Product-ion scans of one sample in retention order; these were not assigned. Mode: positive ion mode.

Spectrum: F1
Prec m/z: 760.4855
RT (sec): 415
# mz | Int.
184.0735 | 48
369.2881 | 87
370.3143 | 28
437.3072 | 31
438.3058 | 33
484.3783 | 26
533.3287 | 27
694.4616 | 31
703.4853 | 26
756.9534 | 29
756.9875 | 31
757.5056 | 40
758.4888 | 49
760.4859 | 1000

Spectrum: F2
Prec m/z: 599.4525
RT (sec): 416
# mz | Int.
101.9397 | 32
119.0827 | 32
142.9404 | 41
200.0219 | 33
213.1107 | 42
214.1210 | 32
483.3538 | 35
536.8419 | 35
592.6572 | 34
597.0706 | 35
597.3831 | 39
597.4189 | 120
597.4470 | 64
599.4491 | 1000

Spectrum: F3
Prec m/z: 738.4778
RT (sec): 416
# mz | Int.
124.0882 | 17
421.2454 | 18
423.2672 | 18
499.9795 | 28
513.3450 | 20
647.4116 | 21
734.8026 | 18
735.4163 | 26
735.4296 | 43
735.4907 | 58
735.5317 | 31
735.9330 | 18
736.4982 | 61
738.4784 | 1000

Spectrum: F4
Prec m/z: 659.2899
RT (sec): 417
# mz | Int.
105.0711 | 50
187.1578 | 53
228.2578 | 55
294.1082 | 52
317.1711 | 50
333.1733 | 80
357.2199 | 51
393.2194 | 57
394.2571 | 51
636.4143 | 62
656.4219 | 131
656.4490 | 111
657.4343 | 130
659.2891 | 1000

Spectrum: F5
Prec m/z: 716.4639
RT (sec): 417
# mz | Int.
321.1307 | 11
325.2693 | 22
367.2786 | 12
407.1855 | 12
433.3452 | 14
659.2870 | 12
659.4460 | 19
690.0886 | 15
713.2164 | 12
713.4559 | 22
713.9947 | 12
714.4318 | 27
714.4781 | 31
716.4640 | 1000

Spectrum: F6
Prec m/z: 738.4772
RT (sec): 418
# mz | Int.
201.1423 | 80
283.2617 | 60
343.2131 | 70
427.2498 | 66
436.2352 | 72
694.4368 | 66
701.4503 | 59
735.3985 | 374
735.4694 | 141
735.9507 | 102
736.4113 | 171
736.4841 | 150
736.5682 | 64
738.4778 | 1000

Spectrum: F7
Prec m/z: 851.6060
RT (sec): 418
# mz | Int.
149.1340 | 6
184.0724 | 8
341.1985 | 6
389.2542 | 6
595.3280 | 8
677.7842 | 5
717.5078 | 6
849.5526 | 11
849.6804 | 5
851.6058 | 1000

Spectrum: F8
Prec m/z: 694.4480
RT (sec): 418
# mz | Int.
147.1133 | 12
166.0885 | 8
188.1024 | 13
367.2675 | 9
377.2297 | 12
511.2983 | 8
571.4102 | 9
682.4099 | 8
691.3653 | 156
691.4662 | 19
691.9726 | 12
692.3694 | 101
692.4608 | 23
694.4479 | 1000

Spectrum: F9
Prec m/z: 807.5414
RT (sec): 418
# mz | Int.
59.9739 | 32
184.0742 | 169
249.1082 | 32
495.3427 | 37
504.3259 | 29
529.3445 | 33
551.3021 | 75
650.4114 | 30
736.3973 | 43
800.5059 | 29
803.5169 | 32
805.4585 | 32
805.5402 | 33
807.5399 | 1000

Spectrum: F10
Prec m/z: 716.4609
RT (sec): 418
# mz | Int.
166.0860 | 61
221.1391 | 56
401.2274 | 54
672.4190 | 71
679.3951 | 60
680.4357 | 52
690.7464 | 66
712.9267 | 51
712.9667 | 58
713.4549 | 121
714.4465 | 130
714.4598 | 112
714.9091 | 60
716.4603 | 1000

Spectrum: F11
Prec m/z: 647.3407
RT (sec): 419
# mz | Int.
63.8856 | 36
142.9395 | 108
220.0641 | 40
221.0770 | 60
239.0873 | 85
285.1898 | 41
337.0926 | 40
337.2322 | 162
527.3936 | 135
529.3939 | 42
643.4404 | 42
644.4432 | 48
645.4329 | 103
647.3387 | 1000

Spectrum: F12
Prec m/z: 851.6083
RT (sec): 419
# mz | Int.
184.0748 | 6
313.1997 | 9
319.1834 | 5
331.2110 | 9
389.2555 | 6
447.2979 | 10
451.3074 | 5
535.3348 | 7
563.3713 | 6
680.4578 | 7
779.5527 | 7
849.4807 | 8
849.5609 | 18
851.6064 | 1000

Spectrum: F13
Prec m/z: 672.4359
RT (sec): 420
# mz | Int.
127.8345 | 16
177.1149 | 9
306.1743 | 12
337.0854 | 9
419.3393 | 12
589.4243 | 26
590.4499 | 10
668.8898 | 12
669.4312 | 19
669.4866 | 15
669.9019 | 10
670.4498 | 18
670.8889 | 10
672.4363 | 1000

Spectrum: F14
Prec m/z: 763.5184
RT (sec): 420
# mz | Int.
121.0671 | 30
385.2271 | 20
504.3174 | 24
507.2729 | 39
508.2887 | 21
621.7446 | 22
659.4675 | 38
692.3788 | 38
694.9542 | 25
717.5048 | 55
718.5280 | 28
760.5018 | 30
761.4943 | 61
763.5167 | 1000

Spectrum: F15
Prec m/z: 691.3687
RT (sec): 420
# mz | Int.
142.9406 | 36
239.0856 | 47
265.1018 | 32
277.1512 | 31
359.2090 | 31
417.2212 | 57
571.4168 | 216
572.4146 | 50
587.4167 | 53
647.3980 | 32
657.9236 | 34
688.4272 | 36
689.4382 | 151
691.3672 | 1000

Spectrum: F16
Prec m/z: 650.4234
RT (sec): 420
# mz | Int.
188.0978 | 10
631.3859 | 12
632.0438 | 17
639.4362 | 11
647.3437 | 110
647.4241 | 27
647.4609 | 23
647.9044 | 15
647.9459 | 11
648.3420 | 62
648.4097 | 16
648.4254 | 11
648.4417 | 19
650.4221 | 1000

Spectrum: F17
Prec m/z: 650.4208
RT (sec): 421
# mz | Int.
245.1441 | 8
337.2289 | 7
606.7121 | 8
631.3692 | 7
631.7225 | 8
647.3377 | 46
647.4044 | 15
647.4235 | 17
647.4587 | 19
647.8900 | 7
648.3463 | 39
648.4343 | 8
648.7197 | 9
650.4207 | 1000

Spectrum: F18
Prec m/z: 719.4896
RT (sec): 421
# mz | Int.
142.9439 | 11
205.0858 | 10
212.1103 | 11
306.0794 | 10
463.2516 | 28
464.2517 | 14
527.4202 | 10
646.8851 | 10
650.4195 | 28
650.9164 | 10
651.4253 | 11
716.4664 | 15
717.4805 | 28
719.4888 | 1000

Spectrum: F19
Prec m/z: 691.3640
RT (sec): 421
# mz | Int.
151.0265 | 59
239.0865 | 141
265.1052 | 57
317.1721 | 122
435.2943 | 56
571.4113 | 257
572.4235 | 87
628.4093 | 59
650.9273 | 57
657.9125 | 61
687.4799 | 64
688.4803 | 85
689.4573 | 172
691.3630 | 1000

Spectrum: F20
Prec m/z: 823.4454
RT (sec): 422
# mz | Int.
151.0485 | 70
280.1977 | 57
301.1662 | 55
419.3380 | 66
566.3453 | 68
696.4111 | 69
703.4948 | 215
703.6204 | 61
704.5079 | 151
819.5271 | 60
820.5420 | 57
821.5125 | 138
821.5904 | 118
823.4433 | 1000

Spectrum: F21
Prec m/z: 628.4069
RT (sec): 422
# mz | Int.
177.1181 | 8
186.1253 | 8
227.1279 | 8
249.1356 | 8
317.1663 | 10
602.0164 | 8
606.7106 | 9
610.4521 | 8
625.3976 | 13
625.4399 | 9
625.4879 | 11
626.3985 | 13
626.4335 | 13
628.4070 | 1000

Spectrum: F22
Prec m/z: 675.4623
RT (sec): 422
# mz | Int.
184.0749 | 18
285.1251 | 10
334.1754 | 9
347.1635 | 12
395.2756 | 11
419.2261 | 28
606.4176 | 10
641.4296 | 10
642.4421 | 9
672.4279 | 20
672.9232 | 23
673.4241 | 25
673.4340 | 17
675.4633 | 1000

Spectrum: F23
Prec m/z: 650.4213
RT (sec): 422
# mz | Int.
149.1360 | 27
253.1218 | 24
283.2612 | 142
321.1247 | 25
606.9053 | 23
646.8768 | 31
647.3369 | 68
647.4078 | 51
647.4636 | 78
648.3495 | 26
648.4014 | 64
648.4622 | 69
648.9163 | 30
650.4214 | 1000

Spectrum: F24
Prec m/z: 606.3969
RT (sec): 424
# mz | Int.
97.1072 | 7
184.0706 | 7
235.0960 | 7
283.2624 | 29
284.2697 | 10
294.1302 | 6
311.2755 | 7
539.3787 | 7
574.3752 | 7
579.3543 | 7
581.3357 | 11
603.4445 | 25
604.4376 | 31
606.3970 | 1000

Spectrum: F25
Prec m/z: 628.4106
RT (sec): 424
# mz | Int.
107.0865 | 40
283.2627 | 66
284.2619 | 42
339.2817 | 36
545.3918 | 35
584.8846 | 45
592.8672 | 47
609.4597 | 36
624.8768 | 48
625.3710 | 37
625.4012 | 39
625.4183 | 51
626.3525 | 40
628.4117 | 1000

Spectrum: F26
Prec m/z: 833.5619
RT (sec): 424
# mz | Int.
184.0733 | 68
211.0929 | 47
313.2855 | 37
395.2733 | 84
465.3160 | 67
467.3677 | 43
551.3079 | 62
552.3129 | 61
830.4950 | 43
830.5363 | 38
831.4861 | 46
831.5526 | 48
831.5726 | 50
833.5594 | 1000

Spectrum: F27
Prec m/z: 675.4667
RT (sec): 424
# mz | Int.
107.0828 | 47
121.0978 | 76
173.1088 | 54
301.1432 | 53
301.2069 | 105
443.3015 | 52
606.3976 | 73
641.4391 | 130
641.9465 | 131
642.4277 | 55
672.9382 | 48
673.4369 | 168
673.4532 | 89
675.4641 | 1000

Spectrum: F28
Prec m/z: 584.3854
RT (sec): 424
# mz | Int.
129.8366 | 7
155.1034 | 7
265.1464 | 9
283.1479 | 7
283.2634 | 21
333.1962 | 13
421.2566 | 8
485.3630 | 8
580.8695 | 8
581.3752 | 14
581.4011 | 14
582.3994 | 16
582.6987 | 7
584.3834 | 1000

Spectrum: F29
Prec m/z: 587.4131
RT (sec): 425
# mz | Int.
52.9646 | 11
101.0627 | 9
121.1000 | 9
165.8352 | 10
167.1052 | 13
261.1494 | 15
305.1677 | 12
331.1705 | 14
435.7443 | 10
584.3817 | 329
584.8843 | 338
585.3862 | 253
585.8892 | 51
587.4149 | 1000

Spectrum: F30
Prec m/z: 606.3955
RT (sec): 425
# mz | Int.
194.1311 | 30
255.1678 | 31
304.2084 | 30
323.1391 | 33
333.2036 | 48
463.3522 | 30
469.4072 | 30
531.7651 | 29
562.6767 | 38
567.3702 | 55
603.4440 | 1000
604.4440 | 685
604.5527 | 45
606.3957 | 896

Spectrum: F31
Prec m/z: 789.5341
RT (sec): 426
# mz | Int.
184.0726 | 61
249.1463 | 58
449.3200 | 34
463.2947 | 36
489.3241 | 45
507.2795 | 69
508.2912 | 63
517.3014 | 37
579.3033 | 36
584.3863 | 47
787.4249 | 53
787.4844 | 41
787.5364 | 52
789.5305 | 1000

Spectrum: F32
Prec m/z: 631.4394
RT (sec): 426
# mz | Int.
171.1210 | 76
315.1996 | 78
319.2264 | 73
331.2008 | 92
340.2495 | 78
505.3350 | 78
562.3752 | 145
562.8713 | 76
589.3438 | 159
627.9127 | 129
628.4117 | 209
628.9091 | 148
629.4048 | 172
631.4377 | 1000

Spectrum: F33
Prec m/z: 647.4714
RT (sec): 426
# mz | Int.
109.1018 | 78
115.0867 | 52
169.1162 | 47
233.1744 | 46
317.1656 | 47
345.1946 | 49
545.3503 | 92
584.8889 | 67
614.8950 | 45
630.3655 | 46
631.3994 | 61
644.6290 | 47
645.4326 | 115
647.4706 | 1000

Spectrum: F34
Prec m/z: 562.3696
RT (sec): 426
# mz | Int.
207.1017 | 6
233.1158 | 10
235.1322 | 8
261.1437 | 7
283.2575 | 16
284.2618 | 8
322.2422 | 6
558.8240 | 8
559.4167 | 69
559.4856 | 12
559.8393 | 7
560.1324 | 9
560.4186 | 76
562.3688 | 1000

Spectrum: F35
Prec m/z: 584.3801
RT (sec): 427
# mz | Int.
175.0737 | 30
195.0920 | 42
261.1473 | 55
283.2662 | 29
287.0465 | 27
360.3025 | 26
423.2427 | 33
558.0016 | 25
562.3660 | 25
562.6854 | 30
563.3597 | 32
581.3943 | 27
582.4166 | 33
584.3819 | 1000

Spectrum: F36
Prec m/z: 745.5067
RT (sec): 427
# mz | Int.
95.0856 | 22
164.0422 | 22
265.0638 | 23
307.1595 | 23
323.1638 | 22
331.1700 | 39
401.2247 | 26
445.2517 | 34
463.2522 | 31
463.2861 | 26
506.8522 | 21
581.0588 | 28
743.5008 | 39
745.5042 | 1000

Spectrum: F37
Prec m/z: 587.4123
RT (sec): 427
# mz | Int.
245.1299 | 43
261.1447 | 104
289.1797 | 47
301.1773 | 45
421.2501 | 55
548.3915 | 55
549.3885 | 68
563.3788 | 49
563.7233 | 49
584.3784 | 347
584.8801 | 231
585.3807 | 175
585.8890 | 82
587.4115 | 1000

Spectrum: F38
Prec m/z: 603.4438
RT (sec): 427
# mz | Int.
146.0717 | 46
171.1208 | 37
176.9917 | 33
221.1185 | 42
246.1465 | 34
247.1455 | 34
274.1420 | 41
535.3391 | 38
542.3513 | 55
569.8828 | 37
600.4114 | 37
600.6191 | 34
601.3603 | 42
603.4421 | 1000

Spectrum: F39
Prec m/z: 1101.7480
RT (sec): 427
# mz | Int.
121.0626 | 53
135.1104 | 52
250.1513 | 55
252.1271 | 51
273.1304 | 50
362.2300 | 59
423.2327 | 55
478.2232 | 55
545.3541 | 52
565.3628 | 57
647.4136 | 81
1099.6930 | 109
1099.7463 | 70
1101.7461 | 1000

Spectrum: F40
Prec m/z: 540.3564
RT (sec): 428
# mz | Int.
149.0903 | 10
177.1138 | 12
261.1803 | 10
283.2675 | 15
287.1458 | 11
294.1342 | 11
313.2729 | 11
377.2348 | 11
537.3671 | 16
537.3831 | 10
537.8412 | 12
538.3299 | 20
538.3862 | 16
540.3557 | 1000

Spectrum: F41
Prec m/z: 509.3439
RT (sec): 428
# mz | Int.
122.0711 | 59
144.0924 | 53
159.1148 | 54
171.1207 | 101
173.1286 | 64
197.0792 | 92
253.1106 | 80
254.2533 | 63
257.2513 | 122
313.2738 | 153
347.2462 | 59
391.3431 | 57
507.3413 | 154
509.3442 | 1000

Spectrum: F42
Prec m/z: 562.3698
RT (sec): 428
# mz | Int.
207.1362 | 31
231.1017 | 29
233.1165 | 25
234.1162 | 26
261.1483 | 26
313.2744 | 24
359.2316 | 29
368.2495 | 24
519.3104 | 26
522.3691 | 26
545.3860 | 26
559.4169 | 1000
560.4191 | 643
562.3701 | 695

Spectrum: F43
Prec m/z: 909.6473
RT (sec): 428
# mz | Int.
216.1261 | 8
267.1560 | 7
385.1994 | 7
407.3096 | 9
419.2261 | 8
465.2519 | 8
509.3421 | 15
523.3825 | 8
570.3760 | 9
679.4854 | 8
905.6105 | 11
906.5872 | 7
907.5860 | 16
909.6489 | 1000

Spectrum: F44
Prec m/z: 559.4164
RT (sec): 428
# mz | Int.
121.0954 | 20
133.1013 | 21
151.1456 | 20
162.1984 | 25
215.0750 | 20
233.1129 | 30
261.1435 | 27
270.0761 | 21
287.1465 | 31
301.2102 | 109
302.2209 | 56
347.2560 | 25
557.4053 | 42
559.4169 | 1000

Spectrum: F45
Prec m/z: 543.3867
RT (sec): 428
# mz | Int.
101.0596 | 68
125.0618 | 65
149.0982 | 68
165.0916 | 94
223.1366 | 62
237.0217 | 63
287.2149 | 65
339.2593 | 78
495.3413 | 69
540.3542 | 614
540.8559 | 1000
541.3585 | 530
541.8529 | 120
543.3844 | 991

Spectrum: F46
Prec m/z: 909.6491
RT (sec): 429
# mz | Int.
465.3091 | 9
485.3763 | 5
509.3427 | 9
521.3683 | 9
524.3424 | 8
615.4254 | 5
905.5821 | 6
907.5695 | 9
909.6497 | 1000

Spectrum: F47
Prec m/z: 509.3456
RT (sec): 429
# mz | Int.
132.8606 | 65
135.1171 | 63
188.1625 | 61
201.1631 | 92
215.1810 | 87
221.1524 | 57
275.2027 | 68
279.2386 | 67
319.2319 | 142
441.2331 | 133
444.3114 | 57
449.3401 | 101
507.3310 | 221
509.3452 | 1000

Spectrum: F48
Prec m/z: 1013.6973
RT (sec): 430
# mz | Int.
171.1071 | 17
507.3279 | 19
521.3553 | 21
524.3529 | 18
547.3646 | 15
565.3557 | 17
573.3104 | 15
634.4403 | 17
637.4533 | 16
1009.6445 | 20
1010.6084 | 18
1010.6787 | 30
1011.6696 | 31
1013.6955 | 1000

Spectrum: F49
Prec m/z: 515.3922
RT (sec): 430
# mz | Int.
204.0682 | 18
248.1333 | 29
257.2458 | 34
274.1535 | 22
325.2794 | 18
329.1684 | 17
347.2240 | 25
363.2869 | 17
383.0912 | 17
419.2293 | 20
456.3107 | 20
477.3672 | 18
513.3636 | 98
515.3928 | 1000

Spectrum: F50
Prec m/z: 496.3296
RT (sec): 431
# mz | Int.
136.1212 | 8
144.0781 | 9
155.0066 | 9
158.9680 | 13
283.1383 | 9
327.2302 | 8
431.9123 | 8
457.3275 | 19
461.7560 | 9
466.3265 | 15
479.3592 | 9
493.3437 | 14
494.3449 | 16
496.3304 | 1000

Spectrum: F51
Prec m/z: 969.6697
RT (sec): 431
# mz | Int.
95.0875 | 16
433.2812 | 12
441.2323 | 14
483.3569 | 13
509.3468 | 12
531.3697 | 14
535.3993 | 12
568.9000 | 13
580.3398 | 12
751.3911 | 13
870.6857 | 13
949.8350 | 12
967.6037 | 21
969.6675 | 1000

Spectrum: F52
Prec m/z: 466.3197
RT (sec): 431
# mz | Int.
133.0860 | 18
187.1789 | 17
191.1802 | 21
201.1217 | 18
205.0748 | 17
215.1217 | 30
220.9765 | 17
313.2826 | 26
355.9448 | 17
395.2765 | 22
396.2742 | 19
406.4659 | 17
463.3274 | 27
466.3185 | 1000

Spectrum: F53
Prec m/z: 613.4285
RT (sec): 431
# mz | Int.
233.1800 | 39
289.1187 | 37
317.1723 | 233
318.2024 | 40
319.1864 | 51
331.1780 | 55
341.1775 | 48
403.1932 | 57
427.3825 | 46
497.5166 | 44
594.6445 | 38
611.3761 | 37
611.4280 | 64
613.4278 | 1000

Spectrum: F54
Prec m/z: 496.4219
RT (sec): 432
# mz | Int.
81.0083 | 23
123.1007 | 35
136.1487 | 21
171.1353 | 36
174.1075 | 22
188.1399 | 20
209.1455 | 35
243.1709 | 27
303.3040 | 20
306.2690 | 21
457.4395 | 24
493.4388 | 70
494.4482 | 43
496.4216 | 1000

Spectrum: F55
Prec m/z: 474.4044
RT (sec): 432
# mz | Int.
73.9727 | 16
122.1443 | 16
149.1665 | 17
160.1606 | 17
163.1974 | 18
207.2058 | 18
333.2901 | 17
334.1548 | 18
350.3264 | 23
461.9357 | 16
471.4502 | 297
471.5189 | 23
472.4555 | 258
474.4051 | 1000

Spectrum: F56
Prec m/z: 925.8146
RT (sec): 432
# mz | Int.
321.9984 | 12
421.3600 | 12
465.3986 | 11
523.4568 | 46
524.4567 | 29
525.4642 | 11
545.4430 | 14
546.4473 | 12
678.1064 | 12
921.7888 | 13
922.1901 | 17
922.7166 | 11
923.8018 | 13
925.8121 | 1000

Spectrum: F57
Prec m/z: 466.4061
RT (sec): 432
# mz | Int.
111.0644 | 27
125.9605 | 28
194.1611 | 29
207.1371 | 28
224.2071 | 29
232.1584 | 28
313.3407 | 45
353.3311 | 43
413.2570 | 28
463.4131 | 40
463.4928 | 28
464.3690 | 29
464.4146 | 33
466.4064 | 1000

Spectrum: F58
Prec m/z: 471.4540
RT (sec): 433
# mz | Int.
74.0240 | 86
149.1665 | 100
155.0963 | 100
183.1167 | 88
189.1177 | 102
211.1779 | 86
251.1579 | 113
293.2650 | 90
330.1173 | 90
345.6891 | 103
441.4367 | 90
456.4172 | 120
469.4099 | 113
471.4510 | 1000

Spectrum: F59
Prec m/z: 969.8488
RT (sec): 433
# mz | Int.
109.1239 | 86
193.1537 | 80
403.3100 | 86
445.4377 | 80
465.3938 | 72
496.4694 | 77
513.4097 | 84
523.4573 | 184
869.3688 | 70
957.8022 | 87
965.8073 | 140
966.7900 | 72
967.8436 | 78
969.8527 | 1000

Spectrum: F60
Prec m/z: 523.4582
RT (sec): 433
# mz | Int.
105.0841 | 39
119.1080 | 32
147.1358 | 32
209.1181 | 69
211.1340 | 414
212.1375 | 50
213.1392 | 42
245.1838 | 53
267.1696 | 40
313.3311 | 251
314.3374 | 70
429.3433 | 34
521.4435 | 106
523.4560 | 1000

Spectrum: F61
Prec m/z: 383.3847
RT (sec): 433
# mz | Int.
109.1199 | 63
113.0095 | 73
123.8470 | 68
130.1032 | 60
145.0327 | 70
156.9879 | 59
171.0251 | 58
172.8975 | 59
174.0841 | 62
174.1655 | 64
199.0409 | 122
201.0294 | 102
223.1277 | 78
383.3841 | 1000

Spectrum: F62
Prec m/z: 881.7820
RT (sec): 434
# mz | Int.
195.1335 | 12
381.2726 | 11
383.3816 | 7
407.2823 | 8
523.4536 | 12
587.4573 | 11
783.3059 | 7
794.1296 | 7
856.9368 | 8
877.7449 | 8
879.4491 | 7
879.6533 | 7
879.7609 | 31
881.7798 | 1000

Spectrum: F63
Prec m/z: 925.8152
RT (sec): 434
# mz | Int.
257.1724 | 39
313.3283 | 34
441.2981 | 30
479.4244 | 32
523.4522 | 115
524.4535 | 90
525.4674 | 34
526.4677 | 32
921.8185 | 34
922.1769 | 45
922.7969 | 30
923.1993 | 38
923.7749 | 50
925.8163 | 1000

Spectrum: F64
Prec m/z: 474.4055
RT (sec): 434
# mz | Int.
137.0903 | 70
188.1401 | 63
191.1691 | 71
219.1944 | 65
229.0993 | 67
301.2334 | 81
320.2881 | 70
352.3135 | 69
363.2304 | 70
407.3823 | 77
430.3575 | 70
471.4550 | 327
472.4651 | 163
474.4053 | 1000

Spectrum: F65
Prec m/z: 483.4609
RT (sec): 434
# mz | Int.
107.1027 | 111
109.1199 | 182
116.0636 | 97
121.1070 | 97
151.1405 | 105
159.1506 | 105
171.1295 | 206
179.1211 | 99
189.1453 | 97
251.3158 | 101
410.3397 | 113
480.4273 | 303
480.8206 | 101
481.4418 | 1000

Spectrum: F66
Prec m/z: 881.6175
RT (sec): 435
# mz | Int.
233.1375 | 11
333.2066 | 16
381.2081 | 11
382.2060 | 11
465.3326 | 12
480.3319 | 11
483.3967 | 13
523.3589 | 35
524.3604 | 15
525.3709 | 21
725.8839 | 13
879.5895 | 30
879.6749 | 12
881.6160 | 1000

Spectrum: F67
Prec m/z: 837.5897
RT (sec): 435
# mz | Int.
211.0918 | 6
247.0214 | 6
499.3348 | 6
521.3331 | 9
522.3724 | 6
523.3625 | 15
524.3661 | 6
579.2913 | 7
834.5310 | 9
835.0806 | 5
835.5307 | 22
835.5622 | 24
836.0560 | 9
837.5887 | 1000

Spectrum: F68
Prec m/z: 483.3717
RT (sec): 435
# mz | Int.
107.0846 | 130
145.0656 | 125
149.1608 | 144
150.0923 | 137
160.0856 | 109
171.0993 | 195
189.1104 | 137
203.1232 | 116
228.1320 | 111
233.2407 | 144
239.2353 | 151
326.3899 | 125
481.3519 | 1000
483.3721 | 701

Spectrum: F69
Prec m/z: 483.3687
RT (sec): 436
# mz | Int.
97.0999 | 291
97.9555 | 158
98.1045 | 161
105.0667 | 358
109.1025 | 399
125.0959 | 646
153.0991 | 171
171.1019 | 823
172.1046 | 250
189.1110 | 187
227.1220 | 263
480.9844 | 161
481.3575 | 680
483.3719 | 1000

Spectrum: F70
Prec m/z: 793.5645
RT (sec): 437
# mz | Int.
151.0964 | 5
184.0761 | 6
185.0765 | 5
233.0676 | 6
469.2445 | 6
537.3361 | 7
781.5469 | 6
789.5447 | 7
791.5280 | 9
793.5632 | 1000

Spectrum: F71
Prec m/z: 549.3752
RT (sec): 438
# mz | Int.
211.0928 | 327
237.0767 | 96
265.1020 | 88
267.1177 | 184
280.1416 | 93
309.1980 | 91
375.1884 | 105
389.3434 | 95
475.3659 | 91
504.8975 | 93
517.7193 | 109
546.3741 | 220
547.3500 | 282
549.3737 | 1000

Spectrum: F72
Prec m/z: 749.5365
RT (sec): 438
# mz | Int.
97.1011 | 6
211.0983 | 7
260.1529 | 6
283.2019 | 7
453.2158 | 7
491.2383 | 6
493.2346 | 8
531.6401 | 7
573.8099 | 7
671.4211 | 8
745.5760 | 10
746.5339 | 8
747.4854 | 32
749.5372 | 1000

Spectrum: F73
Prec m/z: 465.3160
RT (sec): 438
# mz | Int.
130.0630 | 48
191.1362 | 55
195.1376 | 49
257.8775 | 52
285.0555 | 50
313.2734 | 105
339.1933 | 57
383.3014 | 53
384.3464 | 56
395.4013 | 48
427.3159 | 58
462.3195 | 49
463.3339 | 173
465.3182 | 1000

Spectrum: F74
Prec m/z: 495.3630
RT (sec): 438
# mz | Int.
105.0829 | 505
142.9418 | 586
173.0039 | 495
175.1184 | 515
183.1033 | 848
186.1113 | 566
195.0934 | 545
217.1593 | 474
239.2278 | 474
267.1624 | 474
313.2715 | 1000
463.3812 | 505
493.3593 | 949
493.3937 | 495

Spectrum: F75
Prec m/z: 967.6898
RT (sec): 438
# mz | Int.
237.1073 | 19
265.1058 | 20
465.3221 | 21
493.3448 | 24
495.3617 | 55
496.3714 | 20
497.3673 | 22
505.3435 | 19
523.3599 | 37
545.3347 | 18
964.6010 | 27
964.6284 | 21
965.6216 | 27
967.6885 | 1000

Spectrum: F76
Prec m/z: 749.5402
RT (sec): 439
# mz | Int.
449.3321 | 5
747.4874 | 10
747.5153 | 9
749.5408 | 1000

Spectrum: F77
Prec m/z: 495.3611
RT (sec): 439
# mz | Int.
165.0961 | 33
187.1631 | 36
201.0968 | 35
209.0785 | 31
217.1407 | 71
239.1251 | 43
262.2617 | 31
313.2674 | 48
381.2704 | 47
392.7260 | 33
423.2893 | 39
427.3096 | 32
493.3424 | 55
495.3546 | 1000

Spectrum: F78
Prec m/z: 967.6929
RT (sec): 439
# mz | Int.
340.3120 | 9
481.3602 | 9
487.3425 | 9
491.3370 | 17
495.3652 | 166
496.3676 | 70
497.3627 | 12
505.3577 | 9
549.3618 | 13
583.3311 | 10
964.6198 | 9
965.5276 | 9
965.6382 | 33
967.6917 | 1000

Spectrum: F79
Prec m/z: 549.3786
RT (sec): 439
# mz | Int.
69.9168 | 61
209.0801 | 82
211.0912 | 227
211.1191 | 91
215.0818 | 86
259.1834 | 66
267.1196 | 198
334.1881 | 65
339.2945 | 163
353.3318 | 66
475.3585 | 64
545.8661 | 66
547.3586 | 211
549.3764 | 1000

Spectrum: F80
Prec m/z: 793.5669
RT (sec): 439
# mz | Int.
179.1015 | 37
184.0704 | 53
319.2727 | 37
349.1951 | 36
449.3218 | 163
450.3400 | 37
451.3369 | 39
469.2800 | 41
495.3779 | 40
612.5306 | 37
747.4463 | 37
790.5332 | 59
791.5413 | 96
793.5642 | 1000

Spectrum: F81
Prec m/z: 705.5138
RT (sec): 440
# mz | Int.
703.4610 | 17
705.5140 | 1000

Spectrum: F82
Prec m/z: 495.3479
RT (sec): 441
# mz | Int.
112.0692 | 5
181.0871 | 7
191.1864 | 5
193.1216 | 5
339.2857 | 6
379.2772 | 6
441.3522 | 8
455.3621 | 6
481.3959 | 8
487.2027 | 5
492.0907 | 5
492.3264 | 6
493.3408 | 20
495.3425 | 1000

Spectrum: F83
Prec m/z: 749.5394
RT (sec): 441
# mz | Int.
119.0802 | 27
263.1065 | 18
385.2348 | 59
386.2289 | 40
386.2682 | 18
395.2960 | 22
419.2381 | 29
435.2159 | 18
507.2659 | 22
714.3924 | 18
745.4615 | 19
746.4823 | 24
747.5242 | 62
749.5396 | 1000

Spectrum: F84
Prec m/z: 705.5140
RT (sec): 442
# mz | Int.
199.0912 | 6
265.1367 | 7
299.1384 | 6
417.2778 | 8
431.3142 | 6
635.4181 | 7
672.4690 | 6
694.9297 | 6
695.5380 | 8
702.4651 | 8
703.4660 | 12
703.4984 | 13
703.9645 | 7
705.5126 | 1000

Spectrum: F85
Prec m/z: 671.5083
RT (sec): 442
# mz | Int.
268.2009 | 22
300.1676 | 22
345.2144 | 35
373.2311 | 27
401.2332 | 26
439.2172 | 21
568.6594 | 22
612.7421 | 22
634.4305 | 21
668.4500 | 25
668.5056 | 21
669.4393 | 102
669.9510 | 22
671.5060 | 1000

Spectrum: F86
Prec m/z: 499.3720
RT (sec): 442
# mz | Int.
126.0357 | 26
150.9832 | 26
160.9097 | 28
191.1147 | 32
191.1394 | 28
208.1111 | 28
265.2601 | 26
307.1845 | 26
441.3645 | 34
495.8456 | 80
496.3402 | 125
496.8456 | 32
497.3555 | 42
499.3743 | 1000

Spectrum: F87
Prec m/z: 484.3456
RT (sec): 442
# mz | Int.
142.9406 | 1000
173.1576 | 802
233.1156 | 680
233.2291 | 641
370.2542 | 736
371.2437 | 736
405.2841 | 896
423.2457 | 585
427.3122 | 877
429.2823 | 896
430.0885 | 613
430.2806 | 670
481.3665 | 1000
482.3639 | 727

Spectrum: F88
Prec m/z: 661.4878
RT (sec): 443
# mz | Int.
328.2676 | 5
335.2032 | 6
658.4611 | 5
659.4635 | 11
661.4874 | 1000

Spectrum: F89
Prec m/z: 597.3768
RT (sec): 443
# mz | Int.
144.0766 | 45
177.0999 | 42
221.1190 | 45
313.3078 | 54
327.2273 | 42
437.3441 | 48
523.3566 | 56
537.3545 | 63
561.3742 | 68
594.4425 | 52
594.6876 | 66
595.4041 | 166
595.6794 | 61
597.3782 | 1000

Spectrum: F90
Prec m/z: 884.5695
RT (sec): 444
# mz | Int.
384.3345 | 56
475.3345 | 76
479.3401 | 64
522.3918 | 58
523.3781 | 61
880.5967 | 163
880.9941 | 71
881.0527 | 67
881.4566 | 67
881.5388 | 77
881.5965 | 224
882.0753 | 113
882.5270 | 73
884.5723 | 1000

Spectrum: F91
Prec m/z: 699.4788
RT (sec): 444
# mz | Int.
158.9584 | 32
167.1233 | 30
337.1100 | 34
385.2381 | 33
401.2258 | 77
402.2357 | 32
513.3623 | 32
642.0723 | 38
679.7338 | 29
680.7659 | 28
696.4738 | 51
697.4539 | 115
697.9520 | 38
699.4758 | 1000

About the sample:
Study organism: Homo sapiens
MS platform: maXis
Preparation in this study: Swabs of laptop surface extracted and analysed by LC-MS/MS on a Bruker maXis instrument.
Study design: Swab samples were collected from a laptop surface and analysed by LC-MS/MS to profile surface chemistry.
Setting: laptop surface
Material: laptop surface swab
Title: laptop v3
Tags: Laptop
Repository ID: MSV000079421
